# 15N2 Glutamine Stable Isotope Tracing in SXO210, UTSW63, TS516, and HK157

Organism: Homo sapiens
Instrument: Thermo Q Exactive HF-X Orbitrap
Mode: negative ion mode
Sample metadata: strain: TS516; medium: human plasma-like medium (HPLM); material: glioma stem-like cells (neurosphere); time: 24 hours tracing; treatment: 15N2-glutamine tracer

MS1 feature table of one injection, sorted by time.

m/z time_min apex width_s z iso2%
343.123 8.25 1.1e5 6 - -
244.022 8.25 9.3e4 8 - -
240.062 8.25 8.6e4 6 - -
488.162 8.25 8.2e4 6 - -
307.114 8.25 8.2e4 11 - -
172.043 8.25 5.9e4 8 - -
164.979 8.25 5.8e4 23 - -
77.592 8.25 4.3e4 17 - -
184.001 8.27 5.2e5 9 - -
146.035 8.27 3.6e5 6 - -
204.004 8.27 3.2e5 9 - -
146.055 8.27 3.2e5 7 - -
497.093 8.27 3.1e5 6 - -
228.049 8.27 2.2e5 9 1 -
535.049 8.27 2.1e5 8 - -
129.019 8.27 2.0e5 10 - -
537.072 8.27 1.5e5 8 - -
327.997 8.27 1.4e5 6 - -
291.083 8.27 1.4e5 7 - -
206.001 8.27 1.1e5 9 - -
122.022 8.27 8.9e4 295 - -
110.940 8.27 5.9e4 7 - -
116.025 8.27 5.8e4 10 - -
80.321 8.27 5.3e4 6 - -
157.994 8.27 5.1e4 17 - -
115.920 8.27 5.1e4 30 - -
349.023 8.27 3.7e4 29 - -
146.050 8.29 5.6e5 8 - -
390.993 8.29 5.2e5 7 1 -
146.048 8.29 4.6e5 7 - -
369.011 8.29 3.6e5 7 - -
250.019 8.29 2.9e5 8 - -
146.036 8.29 2.6e5 8 - -
224.856 8.29 2.1e5 16 - -
519.075 8.29 1.9e5 8 - -
544.054 8.29 1.8e5 6 - -
528.079 8.29 1.8e5 6 - -
566.036 8.29 1.4e5 3 - -
225.986 8.29 1.3e5 10 - -
560.027 8.29 1.2e5 5 - -
219.978 8.29 1.0e5 8 - -
321.037 8.29 9.8e4 5 - -
249.023 8.29 7.4e4 6 - -
519.013 8.29 6.9e4 5 - -
285.989 8.29 5.4e4 13 - -
361.980 8.29 5.2e4 8 - -
77.637 8.29 4.7e4 16 - -
77.580 8.29 4.0e4 13 - -
213.005 8.31 5.0e5 66 - -
146.056 8.31 2.7e5 9 - -
231.023 8.31 1.9e5 10 - -
582.010 8.31 9.5e4 6 - -
480.183 8.31 9.2e4 8 - -
406.967 8.31 8.2e4 6 - -
157.062 8.31 7.4e4 14 - -
144.030 8.31 5.5e4 10 - -
409.945 8.31 5.1e4 6 - -
164.994 8.31 4.6e4 68 - -
112.004 8.31 4.6e4 17 - -
250.031 8.33 3.3e5 9 - -
266.005 8.33 3.1e5 9 - -
98.025 8.33 1.6e5 65 - -
100.040 8.33 1.4e5 8 - -
281.978 8.33 9.5e4 9 - -
241.960 8.33 9.2e4 9 - -
385.113 8.33 6.6e4 22 - -
341.109 8.33 5.0e4 9 - -
301.065 8.35 6.8e5 6 - -
133.033 8.35 6.5e5 3 - -
132.058 8.35 3.0e5 5 - -
367.052 8.35 1.9e5 6 - -
329.096 8.35 1.7e5 5 - -
351.078 8.35 1.6e5 6 - -
389.034 8.35 1.6e5 6 - -
323.047 8.35 1.4e5 5 - -
373.060 8.35 1.3e5 5 - -
317.039 8.35 1.3e5 8 - -
334.125 8.35 8.9e4 10 - -
182.043 8.36 6.2e5 7 - -
198.017 8.36 2.6e5 6 - -
142.051 8.36 2.5e5 7 - -
116.071 8.36 1.8e5 7 - -
264.046 8.36 1.0e5 6 - -
280.020 8.36 1.0e5 6 - -
345.029 8.36 8.3e4 3 - -
339.021 8.36 8.2e4 6 - -
119.011 8.38 4.8e4 72 - -
401.130 8.38 4.3e4 7 - -
155.009 8.38 3.6e4 17 - -
255.238 8.38 3.5e4 9 - -
115.003 8.40 7.2e5 8 - -
114.019 8.40 4.5e5 8 - -
303.023 8.40 4.4e5 6 1 8
202.072 8.40 3.8e5 8 1 -
170.019 8.40 2.2e5 64 - -
217.007 8.40 2.1e5 8 - -
428.026 8.40 1.3e5 9 - -
236.004 8.40 1.2e5 6 - -
227.944 8.40 9.5e4 8 - -
191.986 8.40 6.7e4 7 - -
340.979 8.40 5.9e4 5 - -
483.078 8.40 4.7e4 6 - -
499.052 8.40 4.4e4 5 - -
205.962 8.40 3.7e4 6 - -
236.015 8.42 4.0e5 8 1 -
346.987 8.42 3.4e5 6 - -
169.986 8.42 3.4e5 7 - -
309.031 8.42 2.7e5 6 - -
331.013 8.42 2.1e5 6 - -
325.005 8.42 2.1e5 6 - -
189.989 8.42 1.6e5 8 - -
362.961 8.42 1.5e5 7 - -
214.033 8.42 1.4e5 8 - -
305.995 8.42 1.2e5 7 - -
211.971 8.42 1.1e5 8 - -
395.930 8.42 7.1e4 5 - -
487.100 8.42 7.0e4 7 - -
333.992 8.42 6.6e4 7 - -
276.007 8.42 5.3e4 7 - -
120.035 8.42 5.2e4 13 - -
490.982 8.42 4.1e4 5 - -
139.975 8.42 3.7e4 20 - -
168.975 8.42 3.6e4 26 - -
251.989 8.44 3.6e5 8 - -
267.963 8.44 1.0e5 8 - -
522.005 8.44 9.0e4 6 - -
484.049 8.44 8.7e4 7 - -
291.981 8.44 6.9e4 7 - -
506.031 8.44 6.9e4 7 - -
528.014 8.44 5.7e4 6 - -
96.977 8.44 4.7e4 15 - -
462.067 8.44 4.7e4 5 - -
85.004 8.44 4.4e4 20 - -
142.929 8.44 4.0e4 24 - -
321.028 8.44 4.0e4 8 - -
271.018 8.44 3.8e4 6 - -
429.058 8.46 2.0e5 8 - -
132.033 8.46 1.4e5 10 - -
543.987 8.46 6.5e4 6 - -
148.015 8.46 5.9e4 44 - -
72.009 8.46 5.5e4 16 - -
154.966 8.46 3.9e4 20 - -
194.905 8.48 2.1e5 29 - -
291.083 8.48 1.7e5 9 - -
137.996 8.48 9.7e4 55 - -
171.066 8.48 4.5e4 30 - -
257.078 8.48 4.0e4 6 - -
116.025 8.48 3.4e4 9 - -
351.012 8.50 6.3e5 11 1 -
366.986 8.50 2.9e5 9 1 -
218.067 8.50 2.9e5 7 - -
433.015 8.50 1.3e5 8 - -
448.989 8.50 1.2e5 8 - -
173.045 8.50 7.0e4 16 - -
333.023 8.50 5.5e4 8 - -
229.083 8.50 4.9e4 8 - -
274.104 8.50 4.6e4 9 - -
74.962 8.50 4.4e4 7 - -
275.088 8.50 3.9e4 5 - -
530.992 8.50 3.5e4 5 - -
258.921 8.52 3.1e5 22 - -
346.993 8.52 1.1e5 9 - -
280.103 8.52 9.9e4 9 - -
276.931 8.52 8.1e4 15 - -
384.831 8.52 6.5e4 35 - -
196.983 8.52 6.4e4 16 - -
259.920 8.52 6.0e4 22 - -
356.898 8.52 5.7e4 13 - -
302.099 8.52 5.3e4 6 - -
119.947 8.52 5.1e4 13 - -
280.957 8.52 4.6e4 14 - -
380.905 8.52 4.1e4 11 - -
176.983 8.52 3.8e4 9 - -
378.880 8.52 3.7e4 13 - -
210.931 8.54 3.0e5 18 - -
173.957 8.54 2.0e5 19 - -
116.972 8.54 2.0e5 21 - -
313.053 8.54 1.7e5 13 - -
336.898 8.54 1.5e5 15 - -
215.067 8.54 1.5e5 9 - -
262.955 8.54 1.3e5 20 - -
204.970 8.54 9.8e4 18 - -
209.934 8.54 9.0e4 20 - -
220.887 8.54 7.8e4 18 - -
302.947 8.54 6.8e4 23 - -
350.040 8.54 6.5e4 21 - -
366.014 8.54 6.4e4 14 - -
118.969 8.54 6.3e4 21 - -
362.906 8.54 5.9e4 13 - -
286.916 8.54 5.7e4 19 - -
302.890 8.54 5.1e4 19 - -
286.973 8.54 4.4e4 15 - -
318.921 8.54 4.4e4 27 - -
316.879 8.54 4.1e4 15 - -
440.883 8.54 3.9e4 13 - -
338.895 8.54 3.7e4 8 - -
154.947 8.56 4.5e5 19 - -
232.924 8.56 3.1e5 13 - -
232.979 8.56 1.6e5 16 - -
220.944 8.56 1.6e5 22 - -
